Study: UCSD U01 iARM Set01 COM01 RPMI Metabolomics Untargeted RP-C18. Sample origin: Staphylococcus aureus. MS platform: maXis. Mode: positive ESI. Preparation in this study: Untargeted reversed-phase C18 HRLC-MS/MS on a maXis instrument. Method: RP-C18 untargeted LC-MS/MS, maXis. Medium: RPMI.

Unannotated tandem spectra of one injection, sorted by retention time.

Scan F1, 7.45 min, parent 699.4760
	115.080/22
	117.096/103
	175.138/68
	176.140/15
	186.129/37
	233.177/45
	255.156/16
	371.241/20
	389.254/19
	429.280/23
	487.320/19
	563.383/25
	679.465/17
	699.479/999

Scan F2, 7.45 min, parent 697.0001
	99.088/170
	117.096/999
	157.110/207
	175.138/792
	186.128/375
	233.178/596
	291.219/183
	331.209/155
	371.244/160
	429.288/205
	679.471/155

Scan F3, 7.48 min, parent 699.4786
	117.096/79
	175.137/51
	186.130/20
	233.179/22
	313.202/29
	371.240/22
	389.260/19
	621.417/17
	699.478/999

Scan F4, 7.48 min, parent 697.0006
	117.095/999
	157.104/189
	175.138/260
	176.143/221
	233.177/492
	244.166/187
	389.255/284

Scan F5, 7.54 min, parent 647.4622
	147.122/61
	189.169/63
	291.114/38
	347.180/157
	348.187/46
	403.248/56
	441.294/135
	442.292/53
	647.458/999

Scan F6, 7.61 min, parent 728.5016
	117.095/83
	118.097/15
	175.135/63
	186.127/31
	233.177/31
	244.168/14
	255.154/14
	291.214/16
	313.201/17
	331.209/13
	389.254/24
	429.285/17
	487.321/20
	563.381/13
	685.441/16
	725.507/12
	728.498/999

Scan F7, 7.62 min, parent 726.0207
	117.096/999
	157.105/136
	175.136/945
	186.129/215
	233.178/539
	234.178/124
	313.197/137
	487.318/168
	685.429/143

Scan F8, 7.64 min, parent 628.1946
	73.053/81
	91.062/37
	149.048/66
	167.060/78
	207.036/31
	223.066/587
	224.067/136
	225.045/301
	226.046/48
	227.040/39
	267.001/93
	268.004/30
	281.053/119
	282.056/31
	283.052/31
	285.012/339
	286.013/96
	287.009/58
	297.084/85
	299.063/496
	300.064/138
	301.061/85
	303.021/45
	341.019/64
	355.072/999
	356.072/450
	357.071/201
	358.071/45
	359.030/277
	360.033/59
	361.030/48
	371.103/199
	372.104/96
	373.093/50
	429.089/107
	430.089/39

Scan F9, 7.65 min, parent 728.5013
	117.095/105
	118.096/16
	157.106/21
	175.134/58
	186.131/33
	233.176/28
	234.181/14
	255.159/17
	291.221/19
	313.203/15
	331.202/13
	389.255/24
	429.285/19
	447.290/24
	487.345/15
	505.344/16
	621.416/14
	685.435/13
	728.498/999

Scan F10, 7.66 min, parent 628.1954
	73.053/119
	91.062/58
	149.049/81
	167.058/77
	207.034/41
	223.067/579
	224.068/141
	225.046/343
	226.048/71
	227.047/32
	267.001/105
	268.003/31
	281.054/143
	282.054/42
	285.012/416
	286.011/98
	287.009/62
	297.085/77
	299.064/536
	300.064/176
	301.062/85
	303.022/32
	341.018/61
	342.021/33
	355.072/999
	356.072/383
	357.070/186
	358.070/40
	359.030/238
	360.029/89
	361.030/60
	371.103/209
	372.104/88
	373.088/59
	429.090/74
	430.088/40

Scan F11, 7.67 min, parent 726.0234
	115.078/421
	117.094/999
	175.137/786
	186.128/407
	233.178/699
	291.224/188
	389.255/384
	447.294/340
	685.442/248

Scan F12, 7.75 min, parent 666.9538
	87.050/999
	117.093/339
	175.136/196
	646.433/218
	646.923/365
	664.436/254

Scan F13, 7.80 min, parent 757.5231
	87.053/10
	99.087/17
	117.096/109
	118.099/15
	157.109/16
	175.137/77
	176.146/12
	186.129/35
	215.150/20
	233.179/32
	234.188/10
	244.168/14
	255.162/22
	291.218/20
	313.205/23
	344.185/30
	345.182/10
	371.240/22
	389.256/17
	429.278/18
	447.291/19
	563.381/16
	661.445/9
	757.520/999

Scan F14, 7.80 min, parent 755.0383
	117.095/863
	175.137/818
	176.138/95
	186.127/137
	215.150/108
	233.181/496
	291.220/175
	313.202/151
	344.175/101
	389.256/196
	429.284/122
	447.295/177
	488.348/86
	505.338/100
	621.424/114
	710.388/389
	711.376/999
	712.379/231
	752.364/86

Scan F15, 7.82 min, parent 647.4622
	91.057/16
	125.100/15
	147.121/58
	189.167/38
	291.120/42
	347.180/135
	348.181/46
	385.226/22
	403.242/20
	441.296/153
	442.295/49
	591.409/15
	647.458/999

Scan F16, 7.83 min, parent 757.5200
	81.036/15
	115.080/17
	117.095/84
	157.110/25
	175.137/72
	186.128/26
	215.149/13
	233.181/41
	234.180/12
	255.160/14
	291.215/28
	313.202/40
	331.214/18
	389.253/30
	429.285/20
	440.252/10
	447.296/17
	563.382/11
	713.382/17
	737.492/14
	738.491/10
	757.519/999

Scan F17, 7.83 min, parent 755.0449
	70.072/102
	99.088/96
	115.079/161
	117.095/722
	157.108/108
	157.126/155
	175.136/704
	186.128/171
	233.178/320
	291.223/122
	313.202/151
	389.249/201
	621.424/107
	661.438/99
	710.380/397
	711.381/999
	712.383/571
	713.387/161
	737.506/102

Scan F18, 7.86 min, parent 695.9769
	87.050/999
	203.134/535
	675.449/382
	694.444/195

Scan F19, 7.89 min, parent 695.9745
	87.049/999
	203.131/243

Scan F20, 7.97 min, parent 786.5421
	117.096/110
	175.135/69
	186.127/37
	233.178/55
	313.204/30
	331.207/17
	371.243/17
	389.254/19
	447.299/22
	505.341/15
	784.566/15
	786.540/999

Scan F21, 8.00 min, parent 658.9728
	157.126/999

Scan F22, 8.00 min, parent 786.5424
	117.096/116
	118.096/17
	157.106/21
	175.136/85
	176.142/25
	186.126/42
	215.148/15
	233.176/45
	244.166/12
	291.220/18
	313.205/20
	331.216/18
	371.236/25
	389.250/22
	447.290/15
	487.330/13
	563.385/14
	621.416/16
	661.456/18
	783.530/13
	786.541/999

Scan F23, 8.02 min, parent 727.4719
	87.050/213
	203.131/76
	341.197/34
	417.244/52
	533.335/35
	591.370/34
	704.460/47
	704.970/42
	725.491/30
	727.473/999

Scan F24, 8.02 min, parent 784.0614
	117.097/988
	157.109/246
	175.136/999
	186.126/243
	233.180/561
	313.199/197
	371.247/162
	487.323/147
	505.340/208
	563.381/162
	679.472/145
	680.472/151

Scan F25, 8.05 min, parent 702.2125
	73.053/71
	91.062/42
	149.049/116
	167.059/89
	223.067/447
	224.069/120
	225.046/179
	239.099/51
	266.999/63
	281.055/135
	285.013/308
	286.012/65
	287.006/54
	297.085/132
	299.063/608
	300.065/128
	301.061/71
	341.021/89
	342.017/45
	355.071/999
	356.073/341
	357.071/194
	358.072/64
	359.031/415
	360.032/106
	361.025/92
	371.104/301
	372.106/123
	373.086/60
	429.091/219
	430.090/109
	431.087/70
	445.122/88
	446.122/38
	698.957/54
	699.471/45

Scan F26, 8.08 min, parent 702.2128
	73.053/67
	149.048/80
	167.059/97
	207.036/35
	223.066/434
	224.067/85
	225.046/192
	226.048/33
	239.099/35
	267.001/69
	281.052/136
	282.055/36
	285.011/301
	286.013/66
	287.011/43
	297.085/119
	299.064/498
	300.065/151
	301.061/62
	341.020/88
	342.021/38
	355.072/999
	356.071/328
	357.070/203
	358.068/38
	359.030/452
	360.029/159
	361.028/88
	371.103/291
	372.102/119
	373.091/50
	429.089/222
	430.090/94
	431.088/78
	445.120/68
	446.126/34

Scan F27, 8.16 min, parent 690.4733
	115.078/49
	157.128/144
	177.125/39
	215.165/38
	429.283/37
	686.808/62
	687.143/213
	687.471/147
	687.809/58
	690.473/999

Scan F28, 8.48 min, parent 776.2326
	73.053/76
	91.064/46
	149.048/66
	167.060/46
	223.067/346
	224.068/65
	225.047/123
	239.095/39
	266.997/38
	281.054/118
	285.011/232
	286.012/51
	287.011/39
	297.084/119
	298.086/39
	299.064/424
	300.065/180
	301.064/68
	341.019/88
	342.025/30
	355.072/999
	356.073/403
	357.069/194
	359.031/397
	360.029/115
	361.030/77
	371.103/332
	372.103/131
	373.088/77
	415.039/53
	429.090/198
	430.090/113
	431.091/58
	445.120/91
	446.122/52
	447.123/36

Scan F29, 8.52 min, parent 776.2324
	73.053/34
	149.049/59
	167.060/83
	223.067/300
	224.068/82
	225.048/116
	239.097/38
	267.003/54
	281.053/108
	285.013/269
	286.018/40
	287.008/36
	297.086/87
	299.064/475
	300.064/148
	301.061/51
	341.021/92
	343.019/34
	344.979/30
	355.072/999
	356.073/317
	357.070/202
	359.030/332
	360.032/106
	361.025/56
	371.102/363
	372.102/132
	373.096/65
	374.087/31
	415.036/61
	429.090/185
	430.091/98
	431.091/65
	445.119/76
	446.120/41
	503.105/32

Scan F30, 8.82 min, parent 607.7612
	117.095/704
	175.137/685
	186.130/381
	233.179/531
	331.211/468
	380.246/367
	604.417/449
	605.407/999

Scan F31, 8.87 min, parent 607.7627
	117.097/632
	175.137/626
	233.178/662
	313.197/463
	554.874/500
	604.411/734
	605.380/644
	605.428/999

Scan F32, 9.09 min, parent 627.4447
	115.077/281
	117.096/480
	175.134/369
	313.202/270
	624.036/999
	625.038/369

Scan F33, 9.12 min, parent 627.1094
	117.095/826
	175.136/531
	223.069/283
	233.178/411
	355.072/340
	447.294/358
	525.344/239
	623.033/245
	624.034/999

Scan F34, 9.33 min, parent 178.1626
	134.102/35
	135.112/58
	136.119/34
	148.115/140
	149.124/999
	150.127/70
	178.164/449

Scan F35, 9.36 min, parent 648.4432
	117.094/116
	175.140/64
	176.140/54
	186.123/55
	313.199/49
	331.211/64
	389.252/82
	467.310/48
	608.419/92
	621.418/52
	646.428/123
	646.927/71
	648.443/999

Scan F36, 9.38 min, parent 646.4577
	117.094/999
	175.136/543
	233.176/516
	371.254/379
	389.249/392

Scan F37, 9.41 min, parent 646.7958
	117.094/999
	157.124/225
	175.137/438
	186.130/485
	233.180/222
	331.210/320
	351.230/342
	371.237/267
	389.247/230
	608.418/250

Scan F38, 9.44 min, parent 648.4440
	81.036/33
	117.095/113
	175.137/77
	186.127/56
	215.150/30
	233.178/25
	371.243/56
	380.253/24
	389.254/42
	447.294/29
	467.818/23
	563.369/24
	583.384/25
	646.425/34
	648.445/999

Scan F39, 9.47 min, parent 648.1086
	117.095/88
	175.136/65
	176.071/28
	186.127/31
	255.156/24
	313.203/23
	331.208/27
	371.236/30
	389.253/37
	447.284/33
	646.433/32
	648.110/999

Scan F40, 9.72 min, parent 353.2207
	124.092/166
	125.094/56
	148.091/589
	149.095/71
	190.100/41
	230.143/999
	231.143/62
	254.145/53

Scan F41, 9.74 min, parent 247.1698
	83.065/38
	107.064/48
	124.092/999
	125.096/85
	148.091/306
	165.115/102
